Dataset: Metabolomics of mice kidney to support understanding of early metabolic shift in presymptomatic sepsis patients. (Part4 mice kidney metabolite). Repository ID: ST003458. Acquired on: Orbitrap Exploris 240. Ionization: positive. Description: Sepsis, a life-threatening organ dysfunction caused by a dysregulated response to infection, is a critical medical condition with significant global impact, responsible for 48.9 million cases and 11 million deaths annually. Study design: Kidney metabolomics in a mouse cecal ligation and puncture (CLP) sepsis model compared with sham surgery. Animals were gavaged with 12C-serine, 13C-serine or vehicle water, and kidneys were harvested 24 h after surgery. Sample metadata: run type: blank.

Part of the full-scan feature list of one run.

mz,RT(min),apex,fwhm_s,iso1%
440.268,14.02,5.7e4,5,-
610.184,14.02,5.1e4,7,-
352.160,14.02,4.8e4,6,-
337.932,14.03,6.2e4,7,-
142.086,14.03,5.7e4,9,-
452.395,14.04,2.5e5,8,29
359.243,14.04,6.1e4,7,-
529.332,14.04,5.9e4,6,-
135.969,14.04,5.2e4,5,-
175.036,14.04,4.6e4,6,-
614.484,14.05,6.0e4,6,-
579.362,14.06,8.6e4,44,-
99.080,14.06,7.6e4,35,-
528.768,14.06,7.6e4,12,-
291.195,14.06,7.1e4,29,-
229.143,14.06,5.9e4,16,-
318.264,14.06,5.0e4,5,-
408.368,14.07,2.1e5,7,-
491.309,14.07,8.2e4,70,-
359.352,14.07,6.5e4,8,-
303.290,14.08,2.6e5,7,-
391.342,14.08,1.0e5,7,-
320.316,14.08,8.9e4,4,-
103.075,14.08,7.8e4,58,-
568.442,14.08,7.2e4,9,-
257.248,14.08,7.1e4,57,-
595.372,14.08,6.4e4,11,-
332.290,14.08,5.7e4,11,-
190.988,14.08,5.4e4,13,-
203.053,14.08,5.3e4,9,-
631.392,14.10,8.1e4,14,-
481.817,14.10,7.0e4,13,-
472.780,14.10,5.8e4,10,-
309.241,14.10,5.3e4,15,-
538.539,14.10,5.1e4,8,-
518.369,14.11,9.0e4,10,-
150.112,14.11,7.1e4,47,-
328.012,14.11,5.2e4,9,-
154.123,14.12,7.9e4,36,-
155.047,14.12,7.3e4,15,-
521.829,14.12,6.4e4,10,-
211.094,14.12,5.7e4,6,-
347.316,14.13,1.5e5,7,-
609.882,14.13,6.1e4,7,-
364.342,14.14,1.5e5,8,-
587.868,14.14,8.3e4,19,-
551.346,14.14,7.4e4,14,-
300.290,14.14,6.8e4,22,-
73.969,14.14,6.6e4,7,-
218.212,14.14,6.4e4,22,-
549.507,14.14,6.1e4,6,-
175.036,14.14,5.6e4,5,-
297.279,14.15,1.8e5,9,-
152.969,14.15,6.4e4,9,-
337.932,14.15,5.7e4,7,-
402.358,14.15,5.3e4,7,-
431.777,14.15,5.1e4,4,-
532.710,14.16,8.3e4,103,-
477.301,14.16,8.0e4,25,-
760.463,14.16,7.9e4,26,-
237.221,14.16,6.8e4,9,-
517.778,14.16,6.6e4,6,-
239.127,14.16,6.0e4,6,-
489.315,14.16,5.7e4,5,-
193.159,14.16,5.4e4,21,-
221.154,14.16,4.5e4,7,-
511.328,14.17,7.4e4,15,-
393.298,14.17,6.9e4,4,-
653.406,14.17,6.8e4,8,-
225.110,14.17,6.7e4,22,-
548.452,14.18,1.5e5,30,42
157.084,14.18,6.3e4,8,-
215.126,14.18,6.2e4,22,-
420.405,14.18,6.1e4,14,-
187.133,14.18,6.0e4,9,-
139.075,14.18,5.5e4,8,-
88.039,14.18,5.1e4,9,-
524.416,14.19,7.4e4,8,-
184.133,14.19,7.1e4,7,-
158.964,14.19,6.8e4,11,-
269.174,14.19,5.7e4,12,-
744.454,14.19,5.7e4,5,-
573.358,14.21,8.2e4,16,-
134.996,14.21,5.2e4,5,-
143.070,14.22,7.2e4,46,-
174.962,14.22,5.4e4,7,-
495.224,14.23,7.6e4,126,-
716.438,14.23,6.1e4,14,-
158.118,14.23,5.9e4,7,-
207.159,14.24,6.5e4,7,-
114.055,14.24,4.5e4,5,-
127.075,14.25,8.1e4,88,-
89.964,14.25,7.0e4,27,-
601.374,14.25,6.1e4,11,-
554.410,14.26,9.4e4,36,-
67.054,14.26,8.9e4,24,-
172.170,14.26,7.0e4,29,-
700.265,14.26,6.5e4,9,-
319.284,14.26,4.9e4,11,-
197.117,14.27,6.7e4,16,-
177.956,14.27,6.3e4,8,-
267.231,14.27,5.9e4,10,-
207.174,14.27,5.1e4,5,-
369.384,14.28,9.8e4,20,-
134.959,14.28,7.6e4,18,-
267.268,14.28,6.7e4,21,-
684.297,14.28,5.9e4,9,-
322.210,14.28,5.4e4,7,-
144.983,14.29,7.1e4,8,-
168.102,14.29,7.0e4,33,-
350.326,14.29,6.9e4,24,-
361.222,14.29,5.7e4,5,-
281.174,14.29,5.6e4,6,-
332.291,14.29,5.4e4,4,-
294.866,14.30,8.5e4,48,-
702.415,14.30,7.0e4,6,-
521.829,14.30,6.3e4,6,-
445.289,14.32,7.5e4,5,-
135.969,14.32,6.2e4,9,-
716.437,14.32,5.8e4,21,-
555.355,14.32,5.2e4,6,-
196.126,14.32,5.1e4,3,-
380.337,14.33,7.2e4,8,-
237.221,14.33,5.4e4,5,-
239.200,14.33,5.4e4,8,-
288.290,14.34,7.1e4,20,-
246.178,14.34,6.8e4,12,-
573.359,14.34,6.8e4,8,-
206.988,14.34,5.5e4,12,-
457.329,14.35,8.2e4,11,-
423.275,14.35,6.4e4,11,-
700.266,14.35,6.3e4,14,-
153.127,14.35,6.1e4,24,-
237.148,14.35,6.0e4,20,-
417.336,14.35,5.8e4,5,-
270.279,14.35,5.0e4,7,-
670.233,14.36,3.3e5,38,26
268.227,14.36,6.3e4,11,-
608.387,14.36,5.8e4,6,-
649.304,14.37,3.5e5,37,-
299.162,14.37,5.9e4,12,-
129.048,14.37,5.8e4,18,-
291.195,14.37,5.8e4,21,-
195.100,14.37,5.0e4,7,-
193.122,14.38,8.4e4,51,-
230.890,14.38,5.9e4,25,-
633.280,14.39,8.0e4,34,-
210.110,14.39,7.7e4,57,-
149.961,14.39,6.4e4,7,-
610.184,14.39,5.6e4,7,-
239.127,14.39,4.9e4,7,-
229.143,14.41,9.0e4,42,-
285.206,14.41,6.9e4,14,-
193.159,14.41,6.1e4,14,-
225.185,14.41,5.7e4,11,-
221.154,14.41,5.6e4,11,-
422.311,14.41,5.5e4,3,-
393.297,14.41,4.7e4,3,-
632.277,14.42,2.8e5,39,-
593.598,14.42,7.1e4,52,-
117.018,14.42,6.3e4,5,-
446.802,14.44,6.5e4,19,-
215.126,14.44,6.2e4,20,-
158.118,14.44,6.0e4,22,-
402.358,14.44,6.0e4,11,-
331.889,14.44,5.7e4,5,-
489.315,14.44,5.7e4,10,-
650.307,14.45,1.0e5,40,-
135.117,14.45,8.5e4,151,-
135.102,14.45,7.6e4,20,-
448.350,14.45,6.5e4,23,-
207.174,14.45,6.2e4,14,-
256.300,14.45,5.9e4,7,-
341.268,14.46,8.5e4,7,-
233.175,14.46,7.6e4,26,-
359.243,14.46,7.5e4,30,-
533.341,14.46,5.8e4,6,-
184.133,14.46,5.6e4,7,-
407.186,14.47,8.1e4,9,-
553.116,14.47,7.4e4,12,-
804.490,14.47,7.2e4,37,-
135.969,14.47,6.5e4,9,-
237.185,14.47,6.4e4,6,-
152.107,14.47,5.9e4,12,-
135.080,14.47,5.7e4,11,-
299.162,14.47,4.9e4,6,-
356.279,14.48,1.6e5,9,-
475.173,14.48,9.3e4,13,-
591.496,14.48,7.0e4,51,-
332.291,14.48,6.8e4,15,-
319.284,14.48,6.0e4,20,-
371.226,14.49,8.4e4,12,-
439.379,14.49,6.6e4,9,-
369.384,14.49,6.2e4,16,-
195.101,14.49,6.0e4,4,-
511.327,14.49,5.8e4,4,-
244.227,14.49,5.8e4,30,-
114.055,14.49,5.7e4,7,-
470.812,14.49,5.0e4,11,-
281.211,14.49,4.8e4,10,-
185.154,14.50,7.6e4,59,-
193.970,14.50,7.3e4,34,-
549.507,14.50,6.9e4,16,-
265.179,14.50,6.8e4,9,-
154.123,14.51,8.0e4,36,-
394.352,14.51,7.6e4,49,-
300.290,14.51,7.3e4,20,-
481.817,14.51,6.2e4,20,-
177.956,14.51,5.3e4,11,-
691.351,14.52,7.5e4,32,-
133.959,14.52,5.8e4,5,-
744.453,14.52,5.3e4,9,-
144.102,14.52,5.0e4,6,-
143.107,14.53,7.1e4,18,-
119.085,14.54,6.3e4,35,-
237.221,14.54,6.2e4,8,-
215.164,14.54,5.6e4,5,-
142.123,14.54,5.4e4,5,-
315.253,14.54,4.6e4,5,-
265.253,14.56,5.6e4,8,-
361.222,14.57,7.8e4,20,-
85.101,14.57,7.3e4,12,-
684.297,14.57,5.8e4,9,-
336.311,14.58,6.1e4,10,-
144.066,14.59,9.0e4,307,-
469.296,14.59,8.0e4,5,-
511.327,14.59,6.5e4,24,-
337.932,14.59,6.5e4,14,-
141.001,14.59,6.5e4,5,-
177.956,14.59,6.3e4,6,-
609.881,14.59,5.3e4,5,-
320.921,14.59,4.7e4,7,-
322.210,14.60,6.4e4,5,-
267.158,14.60,5.7e4,9,-
314.333,14.61,9.1e4,9,-
225.110,14.61,7.7e4,14,-
369.240,14.61,6.8e4,5,-
555.354,14.61,6.3e4,5,-
221.154,14.61,5.2e4,5,-
190.988,14.61,5.1e4,6,-
521.828,14.62,8.6e4,14,-
601.374,14.62,6.6e4,22,-
197.117,14.62,6.1e4,14,-
517.779,14.62,5.7e4,5,-
207.138,14.62,4.8e4,5,-
343.296,14.63,6.7e4,19,-
239.126,14.63,6.3e4,9,-
350.327,14.63,6.1e4,7,-
199.133,14.63,5.6e4,17,-
309.227,14.63,5.6e4,6,-
471.796,14.63,5.6e4,6,-
328.012,14.63,5.5e4,14,-
218.212,14.63,5.5e4,9,-
334.308,14.64,1.5e5,11,-
533.341,14.64,5.8e4,6,-
528.768,14.67,7.2e4,13,-
150.112,14.67,6.6e4,21,-
309.241,14.67,6.5e4,10,-
610.184,14.67,5.3e4,20,-
455.288,14.68,7.6e4,4,-
595.371,14.68,6.1e4,5,-
155.047,14.69,6.6e4,10,-
551.345,14.69,6.4e4,9,-
672.411,14.69,6.2e4,8,-
148.097,14.69,5.5e4,4,-
377.302,14.70,5.7e4,6,-
700.265,14.70,5.6e4,7,-
369.240,14.70,5.3e4,4,-
196.126,14.70,5.0e4,5,-
215.126,14.71,6.2e4,20,-
202.144,14.71,6.1e4,9,-
609.881,14.72,6.9e4,6,-
513.824,14.72,6.3e4,3,-
355.287,14.73,6.9e4,9,-
446.801,14.73,6.8e4,17,-
555.354,14.73,6.0e4,5,-
80.948,14.73,4.9e4,6,-
587.868,14.74,7.5e4,18,-
244.227,14.74,6.3e4,6,-
142.086,14.74,5.7e4,6,-
203.107,14.74,5.3e4,7,-
278.246,14.75,6.0e4,8,-
135.969,14.75,6.0e4,7,-
175.036,14.75,5.9e4,10,-
213.185,14.76,7.7e4,68,-
211.094,14.76,6.4e4,9,-
187.096,14.76,6.3e4,9,-
554.410,14.78,6.5e4,7,-
174.962,14.78,5.5e4,5,-
593.598,14.78,5.5e4,10,-
322.210,14.78,5.1e4,7,-
134.959,14.79,8.0e4,14,-
380.337,14.79,6.9e4,10,-
326.147,14.79,6.9e4,57,-
533.341,14.79,6.2e4,5,-
241.068,14.79,5.9e4,22,-
656.401,14.79,5.4e4,7,-
230.890,14.79,5.3e4,9,-
237.221,14.79,5.2e4,6,-
149.096,14.79,4.7e4,3,-
848.515,14.80,6.8e4,5,-
267.268,14.80,6.0e4,14,-
573.359,14.80,5.9e4,11,-
702.412,14.80,4.5e4,7,-
285.206,14.81,5.3e4,6,-
106.086,14.81,5.1e4,9,-
615.455,14.82,5.9e4,9,-
129.048,14.82,5.8e4,8,-
246.243,14.82,5.7e4,10,-
412.379,14.83,2.5e5,7,-
614.484,14.83,5.5e4,4,-
75.100,14.83,5.2e4,11,-
804.490,14.84,5.8e4,7,-
207.174,14.84,5.6e4,6,-
267.157,14.85,6.2e4,3,-
595.372,14.85,6.2e4,8,-
470.812,14.85,5.1e4,11,-
625.238,14.85,5.0e4,9,-
129.091,14.85,4.4e4,5,-
413.382,14.86,7.7e4,7,-
540.447,14.86,4.9e4,5,-
155.047,14.86,4.9e4,10,-
237.221,14.87,7.0e4,7,-
454.767,14.87,6.0e4,5,-
359.243,14.87,6.0e4,14,-
288.290,14.87,5.6e4,6,-
610.185,14.87,4.5e4,4,-
143.107,14.89,5.7e4,6,-
221.153,14.89,5.3e4,5,-
73.969,14.89,4.7e4,5,-
125.107,14.90,4.8e4,8,-
628.195,14.92,2.8e5,7,64
521.773,14.95,5.1e4,5,-
684.297,14.96,5.7e4,4,-
